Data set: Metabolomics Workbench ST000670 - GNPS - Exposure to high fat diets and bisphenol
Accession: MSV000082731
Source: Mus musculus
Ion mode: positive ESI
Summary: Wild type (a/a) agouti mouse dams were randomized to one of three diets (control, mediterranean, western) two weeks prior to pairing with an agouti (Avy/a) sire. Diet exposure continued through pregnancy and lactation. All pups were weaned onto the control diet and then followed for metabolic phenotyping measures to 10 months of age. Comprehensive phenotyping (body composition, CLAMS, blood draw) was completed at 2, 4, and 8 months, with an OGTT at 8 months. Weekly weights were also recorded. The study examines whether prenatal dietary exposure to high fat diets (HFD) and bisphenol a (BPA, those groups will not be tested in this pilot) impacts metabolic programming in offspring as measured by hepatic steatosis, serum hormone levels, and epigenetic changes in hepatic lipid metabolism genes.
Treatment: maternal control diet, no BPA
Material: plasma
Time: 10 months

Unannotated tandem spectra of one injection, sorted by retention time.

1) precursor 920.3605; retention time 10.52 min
593.5377=1, 610.8726=5, 611.8780=30, 612.8821=27, 613.8900=19, 614.8957=29, 615.8979=36, 616.8992=2
912.8004=4, 913.3129=1, 915.3261=4, 915.3588=1, 915.8082=11, 916.3364=36, 920.3577=100

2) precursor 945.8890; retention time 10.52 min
88.1133=55, 89.1167=7, 611.8803=6, 612.8860=8, 613.8893=18, 614.8945=55, 615.8952=67, 616.9009=6
915.8212=3, 916.3387=13, 920.2531=3, 920.3588=100, 920.8234=3, 921.2891=3

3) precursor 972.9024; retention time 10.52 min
88.1134=58, 89.1160=11, 102.1285=8, 116.1443=4, 614.8975=6, 615.8955=7, 920.2936=3, 920.3543=18
945.7336=22, 945.8615=100, 946.3831=2, 946.7414=4

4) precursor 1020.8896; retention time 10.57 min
88.1131=8, 976.8369=8, 984.7938=15, 984.8893=100, 1020.8898=60

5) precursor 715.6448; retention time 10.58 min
147.1154=3, 161.1321=4, 175.1479=3, 243.2104=3, 257.2271=2, 369.3512=100, 370.3548=90, 381.3513=13
702.6217=3

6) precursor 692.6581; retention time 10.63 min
147.1162=2, 161.1319=2, 369.3514=44, 370.3548=100, 371.3585=65, 675.5960=2

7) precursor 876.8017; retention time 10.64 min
239.2360=4, 247.2411=3, 265.2512=10, 313.2727=4, 339.2883=6, 549.4848=5, 575.5006=16, 575.6718=5
577.5131=96, 578.5245=20, 578.8840=5, 578.9232=7, 579.0817=12, 579.2694=12, 579.4550=4, 579.5229=7
579.6501=4, 601.6043=5, 603.5284=100, 604.5605=11, 604.9333=4, 605.1356=9, 605.3271=6, 605.5325=12
841.7586=2, 859.7700=24, 873.9895=9, 876.7919=53

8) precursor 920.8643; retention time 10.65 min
88.1127=10, 239.2358=2, 265.2520=5, 339.2891=2, 575.5004=5, 577.5150=100, 578.5204=4, 579.0837=2
579.5280=3, 603.5300=72, 605.5403=2, 920.8553=53

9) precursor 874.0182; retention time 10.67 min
575.4995=12, 576.5086=4, 577.5165=100, 601.5155=9

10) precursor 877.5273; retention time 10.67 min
265.2523=6, 266.2555=2, 339.2888=2, 575.5020=9, 576.5054=13, 576.6768=2, 577.5148=100, 578.5186=87
579.5312=9, 580.0922=5, 580.5336=9, 602.6013=2, 603.5308=88, 604.5346=87, 605.5523=3, 606.5480=4
860.7759=13, 874.9918=6

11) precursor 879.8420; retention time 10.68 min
576.5056=3, 577.5162=21, 578.5215=67, 579.5254=100, 580.5286=74, 581.5389=4, 582.5428=2, 603.5324=9
604.5372=36, 605.5413=61, 606.5445=52, 862.7841=5, 876.9867=3

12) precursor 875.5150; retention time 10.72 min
147.1172=3, 161.1322=4, 175.1484=3, 215.1786=2, 243.2111=4, 247.2427=2, 257.2271=3, 259.2418=3
287.2726=3, 369.3517=100, 575.5013=22, 576.5062=40, 577.5183=24, 578.5206=31, 601.5166=18, 602.5213=37
603.5375=10, 604.5416=6, 716.6349=9, 858.7583=7

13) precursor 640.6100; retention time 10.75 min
135.1148=3, 147.1163=5, 149.1313=2, 161.1314=7, 175.1465=4, 215.1787=2, 243.2090=4, 247.2390=2
257.2268=3, 273.2587=3, 369.3506=100, 383.3667=59, 640.6038=13

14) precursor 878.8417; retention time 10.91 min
549.4868=6, 551.5026=3, 577.5190=84, 578.5228=4, 579.5343=67, 605.5503=100, 607.5657=4

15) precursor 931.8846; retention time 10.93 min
263.2369=2, 575.5036=16, 576.5072=21, 577.5176=5, 578.5210=6, 601.5190=30, 602.5223=42, 603.5345=36
604.5374=49, 605.5485=4, 606.5526=5, 629.5487=8, 630.5534=14, 631.5651=75, 632.5674=100, 633.5816=40
634.5842=57, 657.5809=18, 658.5847=32, 659.5946=3, 660.6000=5, 896.8135=3, 914.8243=23, 928.8665=5

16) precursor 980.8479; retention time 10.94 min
269.2250=3, 287.2372=3, 295.2419=3, 313.2510=5, 395.3504=3, 605.5499=4, 623.5026=8, 625.5195=11
631.5599=5, 633.5809=92, 651.5306=12, 653.5524=5, 659.5958=42, 679.5618=3, 681.5804=14, 683.5957=5
707.5894=5, 935.7996=42, 945.8523=24, 963.7286=11, 963.8376=27, 974.8214=13, 974.9078=100

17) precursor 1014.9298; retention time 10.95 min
102.1279=13, 980.8640=12, 1000.9191=100, 1001.7812=2, 1001.9263=2, 1014.9388=46

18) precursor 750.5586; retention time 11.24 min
88.1127=10, 247.2442=2, 369.3523=6, 371.3583=2, 383.3662=84, 497.2853=3, 609.5300=2, 682.6478=18
682.7205=2, 748.1365=2, 750.5566=100

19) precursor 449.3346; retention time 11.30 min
59.0631=100, 88.1236=10, 102.1280=10, 149.0222=57, 171.0350=4, 173.0539=7, 177.0208=8, 177.0400=4
177.0518=6, 195.0156=25, 195.0518=25, 209.0341=4, 219.0557=88, 237.0632=9, 279.0685=5, 279.0930=91
279.2430=10, 366.2074=9, 391.2188=6

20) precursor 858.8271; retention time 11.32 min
184.0723=8, 265.2516=6, 369.3535=8, 370.3678=4, 429.3698=4, 478.3600=4, 478.3883=78, 495.3895=3
535.5390=3, 559.5440=96, 561.5585=100, 563.5694=23, 585.5758=23, 587.5696=6, 591.3663=17, 591.4124=16
591.5353=10, 591.5681=93, 675.5378=5, 756.5864=14, 758.5618=5, 763.5046=7, 798.6038=15, 799.4975=3
800.6233=7, 841.7976=9

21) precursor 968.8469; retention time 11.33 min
369.3503=6, 575.5023=10, 589.5521=10, 591.5693=12, 593.5839=62, 599.5017=1, 603.5306=5, 617.5853=29
669.6138=2, 671.5720=24, 671.6327=9, 873.8239=4, 890.8509=31, 951.8673=6, 968.8531=100

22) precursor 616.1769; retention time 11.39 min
102.1268=2, 139.0718=1, 193.0915=2, 217.1200=1, 305.2080=1, 333.2469=1, 359.0248=1, 385.3506=1
403.3572=1, 409.3446=1, 417.3791=3, 427.3588=3, 428.3716=1, 445.2814=1, 445.3663=18, 445.3965=2
498.1507=2, 555.3784=1, 557.1619=12, 599.4128=2, 599.4361=1, 599.4630=1, 616.1761=100

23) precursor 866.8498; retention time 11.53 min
184.0724=9, 551.5009=10, 565.5536=13, 579.5334=10, 593.5842=100, 621.6108=3, 695.5718=13, 782.5648=46
849.8256=8, 866.8496=24

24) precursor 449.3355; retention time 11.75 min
59.0619=100, 102.1238=4, 149.0234=26, 150.0253=14, 151.0289=16, 169.0385=3, 284.9695=3, 318.9231=3
320.9288=4, 348.3553=2, 392.9913=2, 393.1662=3, 393.2179=6, 393.2409=2, 393.2599=2, 393.2900=31
404.8772=4, 407.2598=4

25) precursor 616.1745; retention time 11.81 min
102.1289=1, 175.1397=1, 233.1783=1, 307.3009=1, 445.2399=1, 445.2820=1, 445.3670=7, 469.3470=1
498.1488=2, 542.1561=1, 557.1594=17, 599.3878=1, 599.4424=2, 616.1757=100

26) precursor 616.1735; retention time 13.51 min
102.1274=1, 175.1312=1, 498.1473=2, 543.1551=1, 557.1617=18, 599.4337=2, 616.1740=100

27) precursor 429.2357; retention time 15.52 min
88.1130=5, 102.1272=3, 149.0952=6, 159.1177=2, 163.1117=12, 165.0907=64, 175.1092=2, 177.0901=8
191.1063=7, 201.1290=2, 203.1040=2, 205.1221=8, 219.1376=3, 233.1527=4, 247.1680=4, 272.9930=3
289.2125=2, 383.3288=15, 401.3386=3, 411.3616=3, 429.2387=100

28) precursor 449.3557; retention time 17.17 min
59.0624=100

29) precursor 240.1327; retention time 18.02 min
59.0555=2, 73.0277=3, 84.0833=5, 85.0409=22, 121.1019=1, 127.0860=61, 127.1087=1, 134.0689=2
149.0204=2, 153.8604=2, 155.0907=2, 156.0406=2, 156.9791=1, 163.0751=2, 165.0882=2, 170.1027=2
171.0788=2, 171.1111=2, 195.1201=5, 197.0941=2, 198.0900=13, 198.1200=2, 198.9850=5, 199.0218=3
223.1100=2, 223.1219=4, 223.1478=2, 240.1338=100
